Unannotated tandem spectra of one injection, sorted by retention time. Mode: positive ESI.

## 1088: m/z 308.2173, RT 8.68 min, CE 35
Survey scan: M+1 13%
Peak m/z    norm. int.
=======================
291.092     1.00
273.311     0.65
235.161     0.11
255.044     0.11
240.134     0.08
203.042     0.08
186.032     0.07
204.146     0.07
185.186     0.06
234.198     0.06

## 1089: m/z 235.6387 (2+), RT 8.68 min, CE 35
Peak m/z    norm. int.
=======================
226.608     1.00
217.625     0.14
308.389     0.04
290.232     0.03

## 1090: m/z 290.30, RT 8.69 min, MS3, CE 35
Peak m/z    norm. int.
=======================
272.208     1.00
273.231     0.49
261.218     0.34
221.197     0.25
203.225     0.09
216.081     0.09
254.328     0.08
191.049     0.05
219.139     0.04
184.241     0.03

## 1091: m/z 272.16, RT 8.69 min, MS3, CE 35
Peak m/z    norm. int.
=======================
185.116     1.00
203.149     0.40
254.193     0.33
201.135     0.12
182.186     0.12
255.248     0.12
184.043     0.08
155.103     0.08
243.047     0.06
236.061     0.05

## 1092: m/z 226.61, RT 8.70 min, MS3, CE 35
Peak m/z    norm. int.
=======================
217.591     1.00
208.587     0.02

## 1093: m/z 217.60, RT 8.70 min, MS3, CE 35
Peak m/z    norm. int.
=======================
208.637     1.00
176.028     0.44
157.573     0.16
199.643     0.11
127.175     0.10
166.453     0.05
161.245     0.04
189.994     0.04
98.176      0.04
81.001      0.04

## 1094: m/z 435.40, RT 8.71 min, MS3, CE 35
Peak m/z    norm. int.
=======================
233.161     1.00
319.396     0.95
231.344     0.83
345.370     0.79
232.332     0.76
407.242     0.70
255.232     0.61
399.372     0.56
290.400     0.39
242.220     0.37

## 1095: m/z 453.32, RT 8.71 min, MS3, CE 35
Peak m/z    norm. int.
=======================
435.310     1.00
417.177     0.25
260.486     0.23
215.122     0.23
430.785     0.21
399.259     0.20
408.877     0.19
387.384     0.15
273.288     0.15
441.117     0.14

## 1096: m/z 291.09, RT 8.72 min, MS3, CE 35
Peak m/z    norm. int.
=======================
273.106     1.00
274.295     0.74
262.244     0.72
255.370     0.26
222.114     0.15
281.705     0.13
100.974     0.10
205.141     0.10
217.190     0.09
216.122     0.07

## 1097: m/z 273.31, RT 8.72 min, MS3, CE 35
Peak m/z    norm. int.
=======================
186.132     1.00
185.250     0.82
255.289     0.30
236.943     0.23
204.090     0.22
198.905     0.17
229.158     0.16
100.199     0.07
156.180     0.06
244.025     0.06

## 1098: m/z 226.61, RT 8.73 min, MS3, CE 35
Peak m/z    norm. int.
=======================
217.597     1.00
208.695     0.03

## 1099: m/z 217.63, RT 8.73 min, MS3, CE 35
Peak m/z    norm. int.
=======================
208.651     1.00
176.113     0.47
199.658     0.16
151.424     0.10
126.997     0.07
145.629     0.07
196.138     0.06
190.472     0.06
187.270     0.05
202.163     0.05

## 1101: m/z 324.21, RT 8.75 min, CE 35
Peak m/z    norm. int.
=======================
268.159     1.00
212.062     0.02

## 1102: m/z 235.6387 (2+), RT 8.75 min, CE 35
Peak m/z    norm. int.
=======================
226.606     1.00
217.614     0.13
308.302     0.03
290.233     0.02

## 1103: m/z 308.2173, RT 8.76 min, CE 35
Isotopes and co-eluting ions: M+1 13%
Peak m/z    norm. int.
=======================
291.229     1.00
273.218     0.81
255.247     0.12
299.829     0.11
240.186     0.10
217.259     0.09
204.262     0.07
235.172     0.07
171.112     0.06
272.283     0.06

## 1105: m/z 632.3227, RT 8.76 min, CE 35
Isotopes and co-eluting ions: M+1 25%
Peak m/z    norm. int.
=======================
614.957     1.00
615.673     0.79
597.409     0.78
618.735     0.75
621.419     0.68
620.320     0.42
495.596     0.40
624.004     0.39
394.143     0.39
232.010     0.33

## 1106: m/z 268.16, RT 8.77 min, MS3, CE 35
Peak m/z    norm. int.
=======================
212.045     1.00
252.167     0.04

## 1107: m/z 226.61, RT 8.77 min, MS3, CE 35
Peak m/z    norm. int.
=======================
217.614     1.00
176.042     0.04
208.807     0.04

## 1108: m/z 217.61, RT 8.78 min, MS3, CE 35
Peak m/z    norm. int.
=======================
208.663     1.00
176.080     0.51
184.611     0.23
151.434     0.18
199.583     0.09
178.343     0.07
172.479     0.07
190.111     0.07
144.925     0.06
158.115     0.05

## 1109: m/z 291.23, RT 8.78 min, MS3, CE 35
Peak m/z    norm. int.
=======================
273.267     1.00
274.239     0.65
262.377     0.55
255.099     0.18
203.232     0.11
221.250     0.10
204.106     0.09
216.125     0.08
170.529     0.06
201.528     0.06

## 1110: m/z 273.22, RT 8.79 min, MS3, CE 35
Peak m/z    norm. int.
=======================
185.144     1.00
186.050     0.91
203.545     0.58
183.185     0.47
204.258     0.46
180.181     0.21
138.051     0.21
172.031     0.17
255.321     0.17
156.326     0.13

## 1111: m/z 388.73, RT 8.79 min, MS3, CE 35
Peak m/z    norm. int.
=======================
379.750     1.00
307.737     0.37
298.719     0.30
370.740     0.21
361.786     0.14
346.903     0.10
280.585     0.10
355.864     0.06
380.522     0.06
289.623     0.05

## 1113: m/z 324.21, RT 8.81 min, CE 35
Peak m/z    norm. int.
=======================
268.163     1.00
212.174     0.03

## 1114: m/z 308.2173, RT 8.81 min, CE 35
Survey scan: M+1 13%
Peak m/z    norm. int.
=======================
291.278     1.00
273.173     0.72
290.216     0.12
235.187     0.10
255.234     0.08
204.208     0.08
272.329     0.07
239.255     0.07
292.285     0.07
189.190     0.07

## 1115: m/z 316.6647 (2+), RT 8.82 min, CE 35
Peak m/z    norm. int.
=======================
307.873     1.00
298.895     0.16
226.556     0.03
470.485     0.03

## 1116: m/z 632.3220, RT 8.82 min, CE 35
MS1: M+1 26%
Peak m/z    norm. int.
=======================
597.431     1.00
615.589     0.82
494.400     0.24
619.646     0.21
507.415     0.18
611.819     0.17
495.423     0.16
471.295     0.12
593.178     0.12
559.793     0.12

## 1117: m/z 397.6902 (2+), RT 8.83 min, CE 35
Peak m/z    norm. int.
=======================
388.727     1.00
379.674     0.24
307.682     0.22
614.294     0.10
380.383     0.09
389.786     0.06
298.820     0.05
384.511     0.04
470.611     0.03
316.605     0.03

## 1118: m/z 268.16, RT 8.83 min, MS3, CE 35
Peak m/z    norm. int.
=======================
212.125     1.00
252.093     0.06

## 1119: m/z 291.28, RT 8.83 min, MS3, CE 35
Peak m/z    norm. int.
=======================
273.294     1.00
274.347     0.67
262.284     0.28
221.143     0.25
217.093     0.22
255.186     0.10
204.215     0.08
222.487     0.06
140.840     0.06
200.125     0.06

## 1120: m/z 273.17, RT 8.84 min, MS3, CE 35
Peak m/z    norm. int.
=======================
255.131     1.00
186.051     0.73
184.950     0.60
237.303     0.51
156.081     0.38
256.320     0.33
127.027     0.17
112.003     0.15
204.293     0.09

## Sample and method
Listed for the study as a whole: food metagenome, blank sample
MS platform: LTQ-FT (Thermo Fisher Scientific)
Sample: food: Honey; organism: food metagenome
Title: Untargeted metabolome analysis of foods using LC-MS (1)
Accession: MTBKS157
